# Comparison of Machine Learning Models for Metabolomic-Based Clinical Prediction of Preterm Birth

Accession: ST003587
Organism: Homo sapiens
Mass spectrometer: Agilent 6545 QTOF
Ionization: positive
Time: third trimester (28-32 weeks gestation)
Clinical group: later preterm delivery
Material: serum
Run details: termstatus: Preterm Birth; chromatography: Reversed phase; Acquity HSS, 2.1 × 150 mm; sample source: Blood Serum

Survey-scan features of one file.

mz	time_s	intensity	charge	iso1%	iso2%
246.023	264	4.9e2	-	-	-
456.262	264	4.4e2	-	-	-
269.135	264	2.7e2	-	-	-
501.294	264	1.1e3	-	-	-
173.108	264	6.6e2	-	-	-
235.070	264	4.9e2	-	-	-
161.058	264	4.1e2	-	-	-
494.275	264	3.4e2	-	-	-
427.754	265	4.9e2	-	-	-
223.094	265	1.1e3	-	-	-
739.330	265	5.3e2	2	76	-
109.101	265	4.1e2	-	-	-
66.005	265	3.2e2	-	-	-
506.277	266	7.7e2	2	58	-
989.564	266	6.9e2	-	-	-
169.120	266	6.4e2	-	-	-
69.070	266	5.8e2	-	-	-
609.789	266	3.9e2	-	-	-
225.073	266	3.6e2	-	-	-
100.112	266	3.2e2	-	-	-
420.733	266	3.2e2	-	-	-
303.167	266	6.4e2	-	-	-
528.290	266	5.5e2	-	-	-
486.281	266	5.4e2	-	-	-
283.115	266	5.2e2	-	-	-
231.090	266	4.9e2	-	-	-
529.297	266	4.8e2	-	-	-
91.006	266	4.7e2	-	-	-
943.989	266	3.3e2	-	-	-
183.101	266	3.2e2	-	-	-
663.382	266	4.7e2	-	-	-
892.512	266	4.0e2	-	-	-
265.104	266	3.3e2	-	-	-
258.131	267	9.2e2	-	-	-
749.382	267	8.9e2	1	35	-
973.562	267	4.9e2	-	-	-
279.120	267	3.7e2	-	-	-
248.126	267	9.4e2	-	-	-
561.811	267	9.1e2	-	-	-
497.774	267	8.9e2	-	-	-
516.759	267	5.0e2	-	-	-
191.068	267	9.6e2	-	-	-
972.558	268	1.6e3	-	-	-
764.436	268	9.7e2	-	-	-
476.303	268	7.6e2	-	-	-
583.824	268	5.0e2	2	87	-
483.284	268	4.4e2	-	-	-
475.792	268	4.1e2	-	-	-
505.273	268	3.7e2	-	-	-
561.308	268	2.7e2	-	-	-
193.083	268	1.3e3	-	-	-
222.110	268	4.3e2	-	-	-
486.783	268	3.3e2	-	-	-
257.099	268	8.9e2	-	-	-
927.527	268	3.3e2	-	-	-
475.290	269	6.7e2	-	-	-
285.130	269	6.0e2	-	-	-
126.091	269	4.2e2	-	-	-
562.313	269	5.4e2	-	-	-
553.810	269	4.8e2	-	-	-
512.288	269	3.6e2	-	-	-
243.120	269	2.9e2	-	-	-
874.502	269	1.4e3	-	-	-
407.224	269	5.2e2	-	-	-
209.115	269	3.0e2	-	-	-
174.128	270	8.9e2	-	-	-
341.216	270	8.0e2	-	-	-
185.128	270	7.0e2	-	-	-
848.487	270	6.7e2	-	-	-
240.180	270	5.8e2	-	-	-
289.153	270	3.4e2	-	-	-
344.194	270	6.4e2	-	-	-
286.201	270	4.2e2	-	-	-
101.059	270	3.5e2	-	-	-
175.074	270	6.9e2	-	-	-
89.008	270	4.3e2	-	-	-
329.156	270	3.2e2	-	-	-
120.081	270	2.7e2	-	-	-
542.315	271	4.2e2	-	-	-
694.379	271	3.3e2	-	-	-
552.806	271	1.5e3	2	74	-
258.242	271	5.2e2	-	-	-
504.279	271	5.4e2	2	61	-
207.099	271	3.7e2	-	-	-
511.287	272	8.1e2	-	-	-
420.734	272	3.9e2	-	-	-
639.358	272	6.3e2	-	-	-
560.808	272	4.5e2	-	-	-
192.099	273	1.3e3	-	-	-
530.824	273	7.0e2	-	-	-
541.815	273	6.2e2	-	-	-
166.086	273	4.2e2	-	-	-
160.957	273	3.6e2	-	-	-
260.155	273	3.3e2	-	-	-
131.002	273	3.3e2	-	-	-
568.819	273	2.9e2	-	-	-
985.570	273	8.9e2	-	-	-
875.503	273	6.7e2	-	-	-
253.141	273	4.4e2	-	-	-
110.009	273	3.8e2	-	-	-
